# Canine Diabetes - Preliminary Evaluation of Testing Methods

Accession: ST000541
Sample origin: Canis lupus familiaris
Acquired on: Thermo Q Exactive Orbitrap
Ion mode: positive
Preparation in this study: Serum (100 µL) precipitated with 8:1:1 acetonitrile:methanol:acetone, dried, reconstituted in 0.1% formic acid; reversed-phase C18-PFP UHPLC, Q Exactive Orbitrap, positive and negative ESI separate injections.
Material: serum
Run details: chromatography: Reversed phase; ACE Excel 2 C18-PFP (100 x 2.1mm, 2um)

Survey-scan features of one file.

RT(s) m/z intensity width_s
54 162.0757 1.4e6 2
54 207.1698 5.5e5 2
54 98.0573 2.9e5 2
54 100.0328 2.7e5 3
54 104.0340 2.6e5 3
54 157.5363 2.3e5 3
54 70.0125 8.4e5 2
54 268.1647 2.0e5 1
54 122.0191 4.7e5 14
54 86.0709 1.8e5 1
54 245.1348 1.8e5 2
54 110.0086 1.7e5 12
54 88.5206 2.2e5 5
55 70.0125 9.3e5 1
55 147.1127 1.7e5 3
55 245.1602 4.5e5 2
55 91.0275 4.3e5 1
55 198.0180 4.2e5 2
55 131.0813 4.1e5 2
55 152.0219 3.6e5 2
55 212.0998 3.0e5 3
55 109.1011 2.6e5 8
55 127.0864 2.5e5 2
55 134.5213 1.9e5 1
55 120.0236 4.0e5 13
55 90.0912 1.8e5 2
55 142.9618 1.7e5 5
55 171.0508 1.1e6 2
55 158.9611 1.0e6 13
55 173.0915 8.8e5 3
55 81.5205 8.1e5 14
55 211.0431 6.4e5 2
55 86.0712 4.2e5 2
55 123.5940 3.6e5 2
55 160.0712 2.6e5 2
55 303.1766 1.8e5 1
55 117.0850 1.7e5 2
55 189.0613 1.3e6 3
55 206.0878 6.2e5 2
55 128.5207 4.7e5 3
55 143.0562 4.5e5 2
55 143.5262 4.5e5 3
55 137.5262 3.4e5 2
55 243.1443 3.2e5 3
55 243.0028 2.1e5 1
55 140.0287 1.8e5 2
55 142.0243 8.3e5 3
55 191.1022 1.8e5 3
55 139.1115 1.8e5 14
55 106.9918 1.7e5 12
56 184.0600 4.1e5 3
56 186.0869 2.9e5 3
56 179.0911 1.8e5 2
56 136.5073 1.7e5 1
56 70.0125 1.0e6 9
56 184.0939 9.0e5 3
56 139.0625 5.2e5 3
56 155.1064 1.9e5 14
56 163.1095 7.3e5 2
56 171.9917 3.9e5 13
56 299.1592 3.2e5 2
56 200.9952 2.8e5 10
56 274.0913 2.0e5 3
56 177.9794 1.9e5 9
56 323.2167 1.1e6 2
56 146.0808 9.5e5 3
56 141.0908 2.8e5 100
56 127.0722 2.1e5 1
56 85.0284 4.2e5 11
56 108.5364 2.3e5 9
56 132.0033 2.1e5 12
56 279.1908 2.0e5 3
56 139.0751 1.9e5 14
56 127.1115 1.8e5 14
57 89.0345 2.8e5 307
57 143.0698 2.6e5 6
57 205.0811 2.4e5 3
57 176.9715 2.1e5 12
57 176.0914 1.9e5 3
57 70.0647 3.8e5 1
57 111.0392 2.4e5 8
57 115.0501 2.2e5 4
57 180.9894 1.9e5 13
57 171.1376 1.8e5 14
57 115.0390 2.8e5 258
57 166.0258 2.1e5 2
57 210.0603 1.9e5 2
57 90.0549 8.7e5 1
57 168.0322 4.9e5 2
57 160.0603 2.3e5 2
57 223.9880 1.7e5 8
57 127.0500 1.3e6 2
57 157.0606 6.6e5 2
57 184.9850 6.3e5 13
57 196.0634 3.7e5 2
57 259.0594 2.5e5 3
57 126.0219 2.1e5 3
57 82.0263 2.0e5 11
58 132.0654 9.5e5 2
58 129.1020 6.4e5 2
58 176.1043 5.0e5 2
58 186.9804 2.6e5 13
58 70.0648 6.0e5 2
58 125.0414 2.6e5 2
58 136.5493 2.6e5 2
58 161.9690 1.8e5 10
58 97.0284 3.5e5 14
58 201.0613 2.4e5 2
58 165.0631 1.9e5 2
59 184.0712 1.3e6 2
59 118.5257 3.1e5 4
59 190.0817 2.6e5 2
59 205.0014 2.4e5 4
59 104.0341 2.4e5 5
59 282.1176 2.2e5 2
59 109.5204 5.3e5 4
59 233.1237 4.6e5 2
60 103.0389 1.1e6 3
60 257.1600 5.9e5 3
60 181.0527 1.9e5 2
60 142.0474 1.2e6 3
60 239.1230 2.7e5 2
60 212.1024 2.7e5 2
60 156.0403 1.9e5 3
60 113.0708 1.7e5 3
60 231.0106 1.7e5 6
60 285.1414 2.6e5 2
60 185.0301 2.2e5 2
61 128.0190 3.9e5 14
61 100.0327 3.6e5 8
61 186.9558 2.5e5 12
61 126.9979 2.1e5 12
61 84.0804 2.1e5 4
61 115.0753 5.1e5 81
61 212.1124 2.6e5 2
62 150.0138 4.2e5 13
62 130.0079 3.0e5 13
62 146.5383 3.0e5 2
62 116.9659 2.9e5 13
62 217.0679 2.3e5 2
62 139.9819 7.4e5 13
62 229.1289 6.9e5 2
62 158.0025 4.6e5 13
62 109.0316 2.6e5 2
62 162.9970 1.9e5 12
62 148.0184 1.8e5 9
62 187.0709 3.1e5 4
63 189.1229 7.0e5 2
63 128.0705 1.1e6 3
63 173.1646 5.4e5 3
63 125.0709 4.8e5 3
63 128.0340 3.7e5 3
63 146.0445 1.0e6 3
64 200.0971 1.9e5 2
64 190.1070 2.8e5 3
64 129.0258 2.2e5 2
64 138.5994 3.2e5 2
64 170.0419 2.1e5 2
64 148.0601 1.3e6 2
64 226.1184 4.5e5 3
64 106.0499 3.0e5 2
64 179.0223 1.0e6 2
64 295.0951 6.2e5 2
64 167.0292 4.2e5 3
64 108.5404 3.5e5 3
64 137.5334 2.6e5 2
64 180.0685 2.5e5 2
64 126.0254 2.4e5 2
64 139.0344 1.9e5 2
65 175.0710 1.2e6 3
65 98.5120 9.7e5 2
65 237.0640 8.3e5 2
65 96.0331 7.0e5 2
65 178.0529 6.6e5 3
65 114.0439 5.1e5 2
65 220.0487 4.9e5 2
65 193.0284 4.2e5 3
65 105.5361 3.7e5 2
65 197.0760 3.7e5 2
65 105.5402 3.2e5 2
65 117.0442 2.8e5 2
65 125.5515 2.8e5 2
65 158.0447 2.4e5 2
65 252.0284 2.0e5 2
65 113.9636 8.1e5 75
65 107.0197 7.8e5 2
65 126.0661 6.5e5 1
65 226.1099 6.5e5 1
65 145.0346 2.3e5 7
65 97.0325 1.9e5 2
65 217.0027 1.9e5 3
65 148.0298 2.4e5 2
65 163.0421 2.4e5 2
65 249.1073 5.1e5 2
65 383.0793 2.3e5 1
65 139.5220 2.1e5 2
65 78.5201 2.1e5 2
66 197.0528 4.9e5 2
66 218.0104 4.1e5 4
66 278.0904 2.5e5 2
66 292.1497 2.2e5 1
66 219.0078 2.1e5 2
66 197.0890 2.0e5 2
66 131.1175 4.8e5 2
66 390.1895 5.1e5 2
66 162.0754 2.3e5 2
66 143.9585 2.0e5 6
66 335.0885 1.9e5 1
67 319.1167 4.7e5 2
67 235.1648 4.0e5 2
67 273.1112 2.8e5 2
67 202.0382 9.8e5 4
67 148.0962 8.9e5 3
67 245.1602 2.3e5 2
67 73.0778 2.3e5 2
67 101.0598 1.1e6 3
67 162.0501 4.9e5 3
67 100.0753 3.3e5 2
67 113.0961 2.1e5 25
67 146.0921 2.4e5 2
67 88.0870 2.0e5 2
68 81.5206 8.2e5 5
68 239.0996 5.9e5 2
68 205.0015 2.4e5 2
68 109.5206 5.2e5 2
68 231.0969 4.0e5 2
68 255.0966 1.7e5 2
68 74.0965 1.8e5 3
68 182.0783 4.3e5 2
68 180.0684 3.1e5 3
68 118.5255 3.0e5 2
68 126.9982 2.1e5 4
69 99.0032 1.9e5 3
69 186.9558 1.9e5 4
69 126.0661 4.7e5 2
69 86.0600 4.2e5 3
69 148.0602 2.9e5 2
69 128.0817 8.2e5 2
70 153.0656 4.9e5 2
70 104.0705 1.4e6 3
70 126.0522 5.7e5 2
70 124.5257 4.2e5 2
71 176.1026 2.8e5 2
71 151.0598 1.2e6 2
71 140.0234 1.8e5 2
71 142.0861 5.6e5 2
71 128.0705 4.9e5 4
71 168.0863 2.4e5 2
71 237.0533 2.1e5 3
71 140.0317 1.0e6 2
71 129.0657 2.8e5 2
71 188.0913 2.5e5 2
71 132.5225 1.7e5 2
71 76.0393 6.3e5 2
71 100.0392 4.3e5 4
71 92.0257 1.9e5 3
71 106.5247 1.8e5 3
71 151.0179 1.7e5 5
72 170.0784 1.3e6 1
72 203.1133 4.4e5 1
72 255.1080 3.6e5 1
72 131.0273 2.8e5 3
72 159.0135 2.4e5 3
72 162.0757 1.9e5 2
72 174.0757 9.2e5 2
72 152.0016 7.9e5 3
72 110.0123 6.3e5 3
72 112.5257 5.0e5 3
72 155.0282 4.5e5 3
72 119.5193 4.4e5 3
72 190.9633 3.7e5 3
72 219.0170 3.5e5 3
72 85.5096 3.2e5 3
72 104.0220 3.1e5 3
72 205.1177 2.4e5 2
72 110.9752 2.4e5 3
72 201.0066 2.3e5 3
72 181.0082 2.1e5 3
72 201.0650 1.7e5 2
72 226.0375 1.7e5 2
72 131.9740 1.7e5 62
72 188.0226 1.2e6 3
72 233.9814 1.1e6 3
72 139.5309 7.7e5 3
72 153.0135 6.8e5 3
72 146.9962 5.9e5 3
72 128.9857 5.3e5 3
72 165.0067 5.0e5 3
72 152.0679 2.8e5 1
72 225.0343 2.7e5 3
72 149.0813 2.5e5 2
72 237.0275 2.4e5 3
72 194.0399 1.7e5 3
72 94.5151 1.3e6 3
72 315.0181 8.4e5 2
72 90.0550 7.3e5 3
72 187.1073 4.6e5 2
72 124.0337 3.7e5 3
72 177.0241 2.8e5 3
72 265.0224 2.8e5 3
72 236.0945 2.7e5 2
72 260.1962 2.6e5 1
72 305.1451 2.3e5 1
72 178.1182 2.2e5 1
72 97.9913 2.1e5 9
72 171.0241 2.0e5 3
72 251.0333 1.8e5 3
72 91.0389 1.8e5 2
72 100.5099 1.7e5 3
72 128.5246 1.7e5 3
73 170.0121 1.2e6 3
73 176.0294 8.4e5 3
73 115.5300 6.6e5 3
73 244.1107 4.9e5 1
73 98.9841 4.0e5 82
73 212.1024 3.7e5 1
73 99.5122 3.6e5 3
73 126.5363 3.0e5 3
73 134.1173 2.7e5 2
73 275.0080 2.0e5 3
73 256.0921 2.0e5 1
73 175.9944 1.9e5 3
73 150.0215 1.9e5 2
73 185.9841 1.8e5 3
73 156.1016 9.1e5 2
73 132.1017 5.8e5 1
73 262.1276 4.0e5 2
73 111.0202 1.9e5 3
73 144.9919 1.9e5 39
73 98.5120 1.0e6 3
73 216.0175 5.9e5 4
73 242.1604 3.1e5 2
73 242.9972 3.0e5 3
73 179.0126 2.2e5 5
74 134.0810 1.3e6 2
74 162.0071 3.0e5 65
74 170.9765 1.8e5 3
74 102.0913 7.3e5 2
74 212.0037 2.2e5 2
74 202.0503 2.1e5 2
74 157.0969 4.7e5 2
75 171.0761 6.8e5 3
75 88.0393 6.3e5 3
75 211.1048 2.5e5 2
75 159.0761 3.1e5 2
75 155.0812 1.2e6 2
75 212.1388 3.1e5 2
75 167.0369 2.4e5 2
76 200.9952 1.7e5 39
76 211.0684 1.3e6 3
76 130.0498 7.4e5 3
76 172.0601 6.4e5 2
76 134.5337 5.7e5 2
76 143.5390 4.2e5 2
76 132.0310 3.9e5 2
76 234.1442 3.2e5 2
76 123.0258 2.3e5 3
76 92.5222 2.5e5 74
77 259.0919 6.7e5 2
77 167.0125 6.9e5 52
77 162.1122 5.1e5 4
77 115.0502 1.2e6 2
77 86.0600 5.9e5 6
77 127.0340 1.7e5 2
77 120.5363 1.8e5 2
78 194.0478 5.1e5 3
78 110.0601 2.0e5 4
78 148.0183 1.8e5 73
78 145.0350 1.8e5 19
78 202.0503 1.9e5 3
78 100.0290 1.7e5 56
78 82.5371 1.7e5 9
79 102.0338 1.2e6 17
79 111.0552 2.7e5 3
79 162.9971 1.9e5 46
79 120.0236 4.0e5 60
79 148.0601 2.7e5 3
79 124.0395 1.7e5 21
80 150.0140 4.2e5 8
81 172.5416 3.2e5 3
81 113.0345 9.5e5 3
81 247.0918 6.7e5 3
81 146.0447 8.9e5 3
81 129.0657 7.2e5 3
82 269.0737 4.1e5 2
82 132.0035 2.2e5 57
82 167.0567 2.0e5 6
82 186.9805 2.4e5 76
83 70.0125 9.2e5 58
83 234.0100 4.8e5 3
83 170.0243 4.6e5 3
83 74.0233 2.7e5 3
83 188.0345 5.7e5 3
83 168.0487 1.8e5 6
83 229.1176 6.3e5 3
84 152.0698 2.1e5 2
84 212.1023 4.8e5 2
84 128.0704 4.6e5 5
84 162.5281 2.6e5 3
84 209.0553 3.9e5 3
